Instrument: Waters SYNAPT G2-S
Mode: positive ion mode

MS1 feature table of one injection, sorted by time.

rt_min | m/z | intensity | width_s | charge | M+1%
0.14 | 396.796 | 1.9e2 | 19 | - | -
0.16 | 193.160 | 1.2e2 | 14 | - | -
0.22 | 99.962 | 4.2e2 | 7 | - | -
0.22 | 140.990 | 1.8e2 | 12 | - | -
0.27 | 262.858 | 3.8e2 | 13 | - | -
0.27 | 139.957 | 2.4e2 | 9 | - | -
0.28 | 141.930 | 3.6e2 | 13 | - | -
0.28 | 189.937 | 1.4e2 | 10 | - | -
0.31 | 236.937 | 3.6e2 | 20 | - | -
0.31 | 184.989 | 2.2e2 | 14 | - | -
0.31 | 179.058 | 1.9e2 | 13 | - | -
0.31 | 145.948 | 1.2e2 | 12 | - | -
0.31 | 96.966 | 1.2e2 | 8 | - | -
0.33 | 199.144 | 1.2e2 | 9 | - | -
0.35 | 218.867 | 2.9e2 | 16 | - | -
0.37 | 199.177 | 3.8e2 | 5 | - | -
0.37 | 149.017 | 3.0e2 | 9 | - | -
0.37 | 89.934 | 2.8e2 | 15 | - | -
0.37 | 86.946 | 2.6e2 | 16 | - | -
0.37 | 121.965 | 1.0e2 | 11 | - | -
0.39 | 142.955 | 3.5e2 | 7 | - | -
0.39 | 213.885 | 2.4e2 | 17 | - | -
0.39 | 142.963 | 2.2e2 | 12 | - | -
0.39 | 118.081 | 1.7e2 | 12 | - | -
0.41 | 100.950 | 4.8e2 | 20 | - | -
0.41 | 162.934 | 8.0e1 | 6 | - | -
0.43 | 190.934 | 1.8e2 | 10 | - | -
0.43 | 173.865 | 1.5e2 | 17 | - | -
0.43 | 209.976 | 1.2e2 | 16 | - | -
0.43 | 99.507 | 9.7e1 | 10 | - | -
0.47 | 275.887 | 3.2e2 | 20 | - | -
0.47 | 150.909 | 2.0e2 | 9 | - | -
0.47 | 363.790 | 1.5e2 | 11 | - | -
0.47 | 269.914 | 1.4e2 | 7 | - | -
0.49 | 170.093 | 1.8e2 | 8 | - | -
0.51 | 137.959 | 5.1e2 | 12 | - | -
0.51 | 309.938 | 2.3e2 | 7 | - | -
0.51 | 272.880 | 2.1e2 | 10 | - | -
0.51 | 92.959 | 1.9e2 | 23 | - | -
0.51 | 275.883 | 1.8e2 | 10 | - | -
0.51 | 154.984 | 1.5e2 | 9 | - | -
0.51 | 155.969 | 1.3e2 | 8 | - | -
0.53 | 94.959 | 4.6e2 | 15 | - | -
0.53 | 149.018 | 3.6e2 | 13 | - | -
0.53 | 217.857 | 1.8e2 | 28 | - | -
0.54 | 170.973 | 4.1e2 | 11 | - | -
0.54 | 86.011 | 2.0e2 | 7 | - | -
0.56 | 141.930 | 1.9e2 | 10 | - | -
0.56 | 127.950 | 1.8e2 | 16 | - | -
0.56 | 158.956 | 1.6e2 | 13 | - | -
0.56 | 78.978 | 1.4e2 | 14 | - | -
0.56 | 187.122 | 1.4e2 | 11 | - | -
0.58 | 98.964 | 3.1e2 | 8 | - | -
0.58 | 429.246 | 3.1e2 | 9 | - | -
0.58 | 218.864 | 2.1e2 | 8 | - | -
0.58 | 193.915 | 2.0e2 | 14 | - | -
0.58 | 163.034 | 1.4e2 | 14 | - | -
0.58 | 101.958 | 1.2e2 | 11 | - | -
0.58 | 202.892 | 1.2e2 | 8 | - | -
0.60 | 429.250 | 2.2e2 | 12 | - | -
0.60 | 179.059 | 1.7e2 | 9 | - | -
0.60 | 173.074 | 1.4e2 | 13 | - | -
0.60 | 140.956 | 1.3e2 | 5 | - | -
0.62 | 214.917 | 2.3e2 | 9 | - | -
0.64 | 118.080 | 4.1e2 | 9 | - | -
0.64 | 156.957 | 2.7e2 | 16 | - | -
0.64 | 103.949 | 2.5e2 | 9 | - | -
0.64 | 140.962 | 2.3e2 | 6 | - | -
0.64 | 219.933 | 2.0e2 | 7 | - | -
0.64 | 88.007 | 1.9e2 | 9 | - | -
0.64 | 191.913 | 1.7e2 | 20 | - | -
0.64 | 177.944 | 1.4e2 | 9 | - | -
0.64 | 140.989 | 1.3e2 | 10 | - | -
0.68 | 208.939 | 3.6e2 | 7 | - | -
0.68 | 213.884 | 2.4e2 | 9 | - | -
0.68 | 184.989 | 2.1e2 | 15 | - | -
0.68 | 261.908 | 1.9e2 | 10 | - | -
0.68 | 133.921 | 1.6e2 | 12 | - | -
0.68 | 209.978 | 1.4e2 | 12 | - | -
0.68 | 309.856 | 9.4e1 | 22 | - | -
0.70 | 159.007 | 1.7e2 | 11 | - | -
0.70 | 168.949 | 1.5e2 | 23 | - | -
0.71 | 111.085 | 2.2e2 | 18 | - | -
0.71 | 284.292 | 1.4e2 | 12 | - | -
0.73 | 182.957 | 5.2e2 | 29 | - | -
0.73 | 307.861 | 2.6e2 | 33 | - | -
0.73 | 195.944 | 1.6e2 | 9 | - | -
0.73 | 194.935 | 1.5e2 | 24 | - | -
0.75 | 280.099 | 4.1e2 | 11 | - | -
0.75 | 222.956 | 3.0e2 | 10 | - | -
0.75 | 105.027 | 2.6e2 | 15 | - | -
0.75 | 262.858 | 2.1e2 | 22 | - | -
0.75 | 152.975 | 1.6e2 | 22 | - | -
0.75 | 136.069 | 1.5e2 | 5 | - | -
0.75 | 308.866 | 1.5e2 | 18 | - | -
0.75 | 347.820 | 1.4e2 | 14 | - | -
0.77 | 150.909 | 2.4e2 | 11 | - | -
0.77 | 140.062 | 2.3e2 | 10 | - | -
0.77 | 309.940 | 2.1e2 | 8 | - | -
0.77 | 110.002 | 1.3e2 | 17 | - | -
0.79 | 140.959 | 2.7e2 | 24 | - | -
0.79 | 179.102 | 2.0e2 | 15 | - | -
0.79 | 112.974 | 7.5e1 | 7 | - | -
0.81 | 301.076 | 3.6e2 | 11 | - | -
0.81 | 140.963 | 3.1e2 | 17 | - | -
0.81 | 223.905 | 2.5e2 | 12 | - | -
0.81 | 219.894 | 2.3e2 | 24 | - | -
0.81 | 240.886 | 2.3e2 | 11 | - | -
0.81 | 116.022 | 2.0e2 | 9 | - | -
0.81 | 131.077 | 1.3e2 | 23 | - | -
0.81 | 115.973 | 1.0e2 | 16 | - | -
0.83 | 114.959 | 4.8e2 | 6 | - | -
0.83 | 127.974 | 4.1e2 | 21 | - | -
0.83 | 218.863 | 2.0e2 | 14 | - | -
0.83 | 275.888 | 1.4e2 | 27 | - | -
0.85 | 166.954 | 2.7e2 | 36 | - | -
0.85 | 284.297 | 2.3e2 | 11 | - | -
0.85 | 174.143 | 1.5e2 | 13 | - | -
0.85 | 192.931 | 1.3e2 | 11 | - | -
0.85 | 144.977 | 9.5e1 | 9 | - | -
0.89 | 192.155 | 5.8e2 | 24 | - | -
0.89 | 124.950 | 2.2e2 | 35 | - | -
0.89 | 177.941 | 1.3e2 | 13 | - | -
0.89 | 267.952 | 8.3e1 | 12 | - | -
0.93 | 126.965 | 5.5e2 | 6 | - | -
0.93 | 139.958 | 2.9e2 | 29 | - | -
0.93 | 207.982 | 2.2e2 | 8 | - | -
0.93 | 234.861 | 1.8e2 | 11 | - | -
0.93 | 93.968 | 1.5e2 | 9 | - | -
0.93 | 182.025 | 1.5e2 | 15 | - | -
0.94 | 241.883 | 3.0e2 | 19 | - | -
0.94 | 199.177 | 2.8e2 | 29 | - | -
0.94 | 189.935 | 2.0e2 | 8 | - | -
0.94 | 176.981 | 1.7e2 | 19 | - | -
0.94 | 141.931 | 1.6e2 | 15 | - | -
0.94 | 158.091 | 9.6e1 | 13 | - | -
0.97 | 183.108 | 2.9e2 | 8 | - | -
0.97 | 122.054 | 2.8e2 | 16 | - | -
0.97 | 430.251 | 1.0e2 | 12 | - | -
0.99 | 109.963 | 2.4e2 | 13 | - | -
0.99 | 199.144 | 1.9e2 | 13 | - | -
0.99 | 184.988 | 1.6e2 | 10 | - | -
0.99 | 279.869 | 1.3e2 | 14 | - | -
1.01 | 177.123 | 1.6e2 | 20 | - | -
1.01 | 384.269 | 1.2e2 | 16 | - | -
1.01 | 81.945 | 8.4e1 | 9 | - | -
1.03 | 163.034 | 1.8e2 | 15 | - | -
1.03 | 70.934 | 1.3e2 | 24 | - | -
1.04 | 134.936 | 5.7e2 | 9 | - | -
1.04 | 246.859 | 5.2e2 | 8 | - | -
1.04 | 198.935 | 5.0e2 | 6 | - | -
1.04 | 161.006 | 3.5e2 | 19 | - | -
1.04 | 100.925 | 3.0e2 | 17 | - | -
1.04 | 264.898 | 2.0e2 | 10 | - | -
1.04 | 170.924 | 1.8e2 | 8 | - | -
1.04 | 170.092 | 1.5e2 | 25 | - | -
1.09 | 136.925 | 5.7e2 | 6 | - | -
1.09 | 126.965 | 3.6e2 | 39 | - | -
1.09 | 279.864 | 3.5e2 | 10 | - | -
1.09 | 258.887 | 3.4e2 | 9 | - | -
1.09 | 247.890 | 3.2e2 | 11 | - | -
1.09 | 177.945 | 2.4e2 | 8 | - | -
1.09 | 181.103 | 1.5e2 | 10 | - | -
1.12 | 200.142 | 7.0e2 | 10 | - | -
1.12 | 178.986 | 9.4e1 | 10 | - | -
1.13 | 173.074 | 3.0e2 | 11 | - | -
1.13 | 214.139 | 2.7e2 | 11 | - | -
1.13 | 140.063 | 2.6e2 | 19 | - | -
1.13 | 308.871 | 2.3e2 | 11 | - | -
1.13 | 222.126 | 1.7e2 | 22 | - | -
1.15 | 229.138 | 8.2e2 | 9 | - | -
1.15 | 413.272 | 6.2e2 | 7 | - | -
1.15 | 214.916 | 3.7e2 | 8 | - | -
1.15 | 240.880 | 3.5e2 | 5 | - | -
1.18 | 301.077 | 8.1e2 | 7 | - | -
1.18 | 142.956 | 3.3e2 | 12 | - | -
1.18 | 391.266 | 2.0e2 | 5 | - | -
1.18 | 316.866 | 1.2e2 | 15 | - | -
1.20 | 126.980 | 3.1e2 | 43 | - | -
1.20 | 174.144 | 2.0e2 | 10 | - | -
1.21 | 197.124 | 2.6e2 | 32 | - | -
1.21 | 114.964 | 2.6e2 | 10 | - | -
1.21 | 135.986 | 1.4e2 | 13 | - | -
1.21 | 272.880 | 9.4e1 | 13 | - | -
1.23 | 167.911 | 1.6e2 | 18 | - | -
1.23 | 217.102 | 1.2e2 | 7 | - | -
1.25 | 154.977 | 5.8e2 | 5 | - | -
1.25 | 209.924 | 4.8e2 | 6 | - | -
1.25 | 166.954 | 3.2e2 | 14 | - | -
1.25 | 207.983 | 2.0e2 | 10 | - | -
1.25 | 209.977 | 1.8e2 | 10 | - | -
1.25 | 171.973 | 1.8e2 | 6 | - | -
1.26 | 191.937 | 8.7e2 | 7 | - | -
1.26 | 195.908 | 6.3e2 | 9 | - | -
1.26 | 156.958 | 4.7e2 | 7 | - | -
1.26 | 284.294 | 3.4e2 | 7 | - | -
1.26 | 99.962 | 3.2e2 | 6 | - | -
1.26 | 195.998 | 2.9e2 | 7 | - | -
1.26 | 223.905 | 2.5e2 | 28 | - | -
1.26 | 296.904 | 1.9e2 | 10 | - | -
